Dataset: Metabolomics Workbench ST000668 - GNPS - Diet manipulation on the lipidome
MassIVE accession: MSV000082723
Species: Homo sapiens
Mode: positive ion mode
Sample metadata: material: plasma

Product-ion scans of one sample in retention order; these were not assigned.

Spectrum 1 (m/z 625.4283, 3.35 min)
strong (>30%): 219.1729 597.3959 625.4261
medium (5-30%): 580.3689
weak (<5%): 203.1406 524.3087 562.4889 580.4965 597.3018

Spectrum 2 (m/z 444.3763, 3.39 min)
strong (>30%): 149.0230 391.2822
medium (5-30%): 59.0623 167.0331 191.0698 209.0809 236.1603 250.1777 266.1732 279.1588 342.2387 356.2915 360.2486 362.3014 408.3082 444.3758
weak (<5%): 164.1026 195.1228 206.1494 220.1656 261.1443 299.1657 327.2186 341.2324 346.2321 356.2453 367.2781 383.2739 384.2458 391.3393 399.2542 402.2584 402.2983 408.2330 408.2575 427.2944

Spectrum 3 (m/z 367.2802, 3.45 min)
strong (>30%): 279.0891 363.2485 367.2806
medium (5-30%): 149.0202 177.0085 177.0414 191.0691 195.0124 195.0495 219.0577 219.0849 229.1567 237.0618 251.1249 328.2930 341.0933 341.2664
weak (<5%): 127.0851 139.0033 149.0321 173.0510 190.9657 195.0596 205.0864 207.1410 229.1419 237.1033 238.0703 279.1171 279.1395 363.1497

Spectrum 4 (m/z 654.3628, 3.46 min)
strong (>30%): 637.3187
medium (5-30%): 149.0226 581.2748
weak (<5%): 167.0337 279.1575 353.1859 363.2500 367.2814 391.2830 393.0842 525.1790 581.2425

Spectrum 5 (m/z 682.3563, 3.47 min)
strong (>30%): 637.3162 659.2983 682.3632
medium (5-30%): 581.2783 654.3362
weak (<5%): 353.1874 654.3730 677.2926

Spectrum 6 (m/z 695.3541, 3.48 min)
strong (>30%): 637.3231 682.3621 695.3580
medium (5-30%): 59.0624 581.2753 654.3371 659.2878 659.3240
weak (<5%): 353.1847 393.0832 525.2131 531.2831 580.5405 665.3484 677.2973 682.4595

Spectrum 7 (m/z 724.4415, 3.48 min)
strong (>30%): 637.3191 682.3674 695.3625 724.4420
medium (5-30%): 88.1123 581.2756 654.3295 659.2941
weak (<5%): 353.1856 393.0938 525.2144 580.5286 581.2414 635.4554 654.3698 665.3413 677.2972 682.4668 695.4781 722.1154

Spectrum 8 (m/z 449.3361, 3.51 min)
strong (>30%): 59.0621 149.0224 413.2622 436.3369
medium (5-30%): 167.0328 279.1581 284.2941 301.1384 383.3280 391.2832 425.3232 449.3419
weak (<5%): 171.0136 189.0142 191.0706 209.0824 261.1523 313.1835 341.2656 383.2825 383.3507 386.3249 425.3056 425.3504

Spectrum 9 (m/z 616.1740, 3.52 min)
strong (>30%): 184.0720 413.2629 436.3409 552.3969 616.1684
medium (5-30%): 149.0204 284.2936 383.3287 391.2814 419.2482 425.3140 449.3491 534.3853 557.1528
weak (<5%): 167.0353 209.0811 258.1084 279.1574 284.2331 299.2615 301.1431 313.1847 363.1708 383.3652 386.3298 449.3320 475.2937 475.3024 492.3949 534.4087 535.3356 552.2502 552.3553 552.4542

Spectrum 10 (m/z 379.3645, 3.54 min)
strong (>30%): 127.0851 250.9705 322.9229 379.3671
medium (5-30%): 150.0267 190.9497 232.9616 250.0871 275.0174 296.9694 337.0239 361.3617

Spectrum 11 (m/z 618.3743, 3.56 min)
strong (>30%): 478.3871 618.3754
medium (5-30%): 88.1128
weak (<5%): 119.0837 228.2694 250.9765 379.2305 379.2782 379.3109 379.3667 461.2793 478.2982

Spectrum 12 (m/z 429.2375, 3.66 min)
strong (>30%): 310.3088 341.3037 429.2378
medium (5-30%): 132.1373 165.0925 267.2662 275.2696 279.1357 293.2821 296.2961 334.3027 341.0912 341.2321 341.2768 342.1042 359.3126
weak (<5%): 59.0619 88.1138 137.0918 149.1301 151.1013 152.0640 163.1476 165.0699 166.0857 170.1555 212.2006 229.1458 242.1276 261.1043 268.2577 285.2821 293.1787 299.3057 334.2828 342.0885

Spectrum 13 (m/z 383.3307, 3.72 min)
strong (>30%): 383.3299
medium (5-30%): 109.1008 129.0670 131.0832 151.1508 157.1008
weak (<5%): 123.1134

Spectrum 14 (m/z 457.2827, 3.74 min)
strong (>30%): 149.0228 150.0256 151.0280 383.3286 393.2925 457.2835
medium (5-30%): 167.0351 168.0375 169.0371 191.0674 192.0733 193.0749 209.0807 210.0843 280.1674 281.1617 323.2269 341.2371 345.1555 348.3265 359.2484 401.2243 415.3044
weak (<5%): 59.0642 173.0386 175.1121 211.0884 324.1906 355.2408 393.1978 393.2579 393.3769 397.2769 397.2916 415.2688 418.8968

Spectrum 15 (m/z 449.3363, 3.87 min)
strong (>30%): 59.0626 449.3338
medium (5-30%): 429.2370
weak (<5%): 165.0909 429.3180 429.3716

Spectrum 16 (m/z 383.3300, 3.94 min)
strong (>30%): 319.2982 336.3242 381.2948 381.3817 383.3303
medium (5-30%): 240.2292 301.2887 336.1221
weak (<5%): 130.9306 135.1145 137.1290 147.1090 149.1324 157.1012 161.1293 163.1455 175.1510 190.9522 198.1818 205.1941 207.1729 208.9709 219.2073 223.2039 224.2006 235.2416 249.2193 251.0197 252.2320 266.2461 280.0851 282.8863 293.0540 365.3165 381.2198 381.4132

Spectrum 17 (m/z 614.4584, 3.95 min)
strong (>30%): 177.0899 336.3239 383.3278 614.4587
medium (5-30%): 133.0641 301.2895 319.2977 365.3229 381.2977 381.3802 415.2326
weak (<5%): 157.1030 163.1473 177.1610 179.1771 187.1587 189.1636 191.1358 193.1587 207.2085 212.2011 212.9411 226.2166 240.2310 247.2390 249.2130 251.0127 254.2489 281.2482 299.2575 317.2674 336.2238 357.0184 381.4022 383.2429 415.2537

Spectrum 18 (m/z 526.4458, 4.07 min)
strong (>30%): 430.3871
medium (5-30%): 88.1119 297.2804 421.3653 430.2384 464.3761 484.3526 484.3953 526.4394
weak (<5%): 133.0818 145.1021 171.1385 193.1569 240.1550 299.2609 394.2858 429.0139 430.4185 439.3494 439.3765 447.3953 484.2583

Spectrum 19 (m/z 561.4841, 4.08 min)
strong (>30%): 430.3875 526.4379 561.4869
medium (5-30%): 297.2796 299.2536 439.2878 439.3779 464.3711 484.2707 484.3520 484.3991 491.4561 543.4594 543.4955
weak (<5%): 123.1170 159.0731 171.1519 187.1453 189.1093 235.2028 245.2223 279.2303 404.2306 422.3674 430.4203 439.3389 439.3587 464.3449 484.3720

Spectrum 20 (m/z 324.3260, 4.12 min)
strong (>30%): 149.0215 324.3242
medium (5-30%): 167.0324 177.0403 191.0670 209.0788 261.1110 261.1267 279.0933
weak (<5%): 59.0796 69.0695 128.1052 155.0467 158.0061 163.0414 181.0503 192.0767 195.0150 196.0179 196.0541 198.1256 219.0579 237.0598 261.1418 307.3016

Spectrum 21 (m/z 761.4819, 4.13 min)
strong (>30%): 219.1733 326.3398 761.4794
medium (5-30%): 744.4539
weak (<5%): 179.1055 203.1424 256.2619 324.3239 632.3263 688.3900

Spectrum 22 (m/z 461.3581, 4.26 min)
strong (>30%): 416.3701 461.3552
medium (5-30%): 326.3394 371.3116 371.3260 399.2468 399.3535 416.2259 416.2701 416.2984 416.3239
weak (<5%): 59.0614 135.0806 166.0866 184.0747 189.1160 199.0706 240.2535 256.2636 259.1847 281.0475 296.3165 299.1623 300.2763 332.2087 371.1808 371.2501 371.2896 371.3344 371.3562 374.1683 387.2011 399.2985 416.2131 416.4124 436.9770

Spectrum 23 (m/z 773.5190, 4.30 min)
strong (>30%): 750.4398 766.4139 773.5173
medium (5-30%): 745.4838
weak (<5%): 219.1722 728.4581

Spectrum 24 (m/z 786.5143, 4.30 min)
strong (>30%): 750.4395 766.4155 773.5153 786.5106
medium (5-30%): 59.0623 184.0724 745.4863
weak (<5%): 219.1729 728.4645

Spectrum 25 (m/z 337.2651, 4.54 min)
strong (>30%): 55.0533 59.0714 134.0338 135.1195 320.3324
medium (5-30%): 67.0593 149.1376

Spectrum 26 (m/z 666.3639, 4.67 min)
strong (>30%): 621.3082 643.2903 666.3655
medium (5-30%): 509.1833 565.2456
weak (<5%): 279.1134 335.1759 433.1524 453.1205

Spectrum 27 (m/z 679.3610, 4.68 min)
strong (>30%): 679.3621
medium (5-30%): 59.0629 184.0728 621.3098 666.3665 673.5244
weak (<5%): 433.1514 453.1216 509.1844 565.2432 643.2888

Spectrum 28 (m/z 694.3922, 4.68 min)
strong (>30%): 679.3612
medium (5-30%): 621.3077 666.3634 673.5253 694.3965
weak (<5%): 74.0972 184.0725 509.1848 565.2481 579.5331 643.2893

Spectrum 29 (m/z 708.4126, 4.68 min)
strong (>30%): 708.4119
medium (5-30%): 88.1134 679.3605
weak (<5%): 579.5257 621.3057 666.3646 673.5228 694.3944

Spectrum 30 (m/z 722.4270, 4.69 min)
strong (>30%): 708.4130 722.4271
medium (5-30%): 102.1283 621.3072 679.3589
weak (<5%): 673.5247 694.3937

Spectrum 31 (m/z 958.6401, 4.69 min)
strong (>30%): 621.3065 958.6398
medium (5-30%): 509.1837 565.2459 722.4271
weak (<5%): 335.1762 453.1210 708.4135

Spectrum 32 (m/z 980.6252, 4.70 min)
strong (>30%): 621.3077 643.2900 980.6238
medium (5-30%): 509.1831 565.2449 958.6398
weak (<5%): 335.1768 360.3221

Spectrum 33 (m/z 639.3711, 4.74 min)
strong (>30%): 510.1849 566.2463 622.3079
medium (5-30%): 223.0509 271.2047 272.2083 279.1136 280.1169 335.1756 336.1792 453.1200 454.1238 509.1817 565.2442 621.3068 623.3585 623.9368 624.1311
weak (<5%): 215.1419 216.1452 224.0539 241.0609 242.1972 297.1230 397.0579 398.0612 433.1513 434.1548 620.3216 623.5748 623.6259 623.7291 623.7700 624.3198 624.5258

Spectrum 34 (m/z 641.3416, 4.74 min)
strong (>30%): 624.3165
medium (5-30%): 454.1234 509.1814 510.1858 511.1880 512.1914 568.2534 622.3094 623.3130 641.3417
weak (<5%): 223.0504 224.0540 271.2044 272.2076 279.1130 280.1167 335.1744 336.1790 337.1821 398.0614 453.1197 455.1249 456.1281 566.2465 567.2502

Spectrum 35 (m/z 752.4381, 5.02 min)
strong (>30%): 132.1372 449.3385 670.4648
medium (5-30%): 429.2479 429.3123 625.4022 752.4323
weak (<5%): 115.0795 131.1128 132.1136 135.0854 184.0718 227.1997 239.2399 279.1884 369.1483 385.2943 414.2722 415.2737 429.2289 429.2799 429.3684 501.3507 505.3547 519.3284 519.3581 519.4137 533.4836 625.3062 625.4447 635.4668 647.3408 653.4182 653.4564 670.4214 689.4019

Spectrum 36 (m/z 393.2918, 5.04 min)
strong (>30%): 149.0230
medium (5-30%): 167.0331 279.1585 391.2842
weak (<5%): 121.0292 150.0255 151.0275 191.0714 195.0183 209.0824 219.0575 261.1464 279.0927 393.2875

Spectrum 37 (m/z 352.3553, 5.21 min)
strong (>30%): 149.0237 195.0147 195.0540 219.0561 237.0706 279.0931 352.3543
medium (5-30%): 173.0522 177.0065 177.0428 191.0716 237.0273
weak (<5%): 57.0721 279.1138

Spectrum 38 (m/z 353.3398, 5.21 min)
strong (>30%): 149.0243 173.0510 177.0081 191.0775 195.0171 195.0517 219.0556 237.0735 237.1010 279.0902
medium (5-30%): 69.0695 127.0753 170.1481 177.0326 195.0347 195.0732 277.1113 279.1626
weak (<5%): 59.0632 177.0429

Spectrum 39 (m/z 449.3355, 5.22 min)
strong (>30%): 59.0626 149.0225 391.2815 413.2635 436.3406
medium (5-30%): 167.0327 209.0812 279.0997 279.1552 352.3530 353.3586 449.3324
weak (<5%): 191.0696 219.0559 237.0583 237.1026 301.1359 391.3214 417.1568 419.3205 434.9533

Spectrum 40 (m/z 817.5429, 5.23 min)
strong (>30%): 219.1729 391.2820 413.2642 436.3403 449.3330 564.3383 817.5440
medium (5-30%): 149.0222 163.1094 179.1038 184.0735 209.0786 217.1575 260.1598 279.0999 279.1572 346.1739 352.3534 353.3615 503.2901 632.3271 688.3924 731.4996 744.4608 757.5132 759.5632 782.5109
weak (<5%): 167.0327 191.0655 301.1386 444.2151 470.2108 576.2622 697.5235 713.4884 800.5131
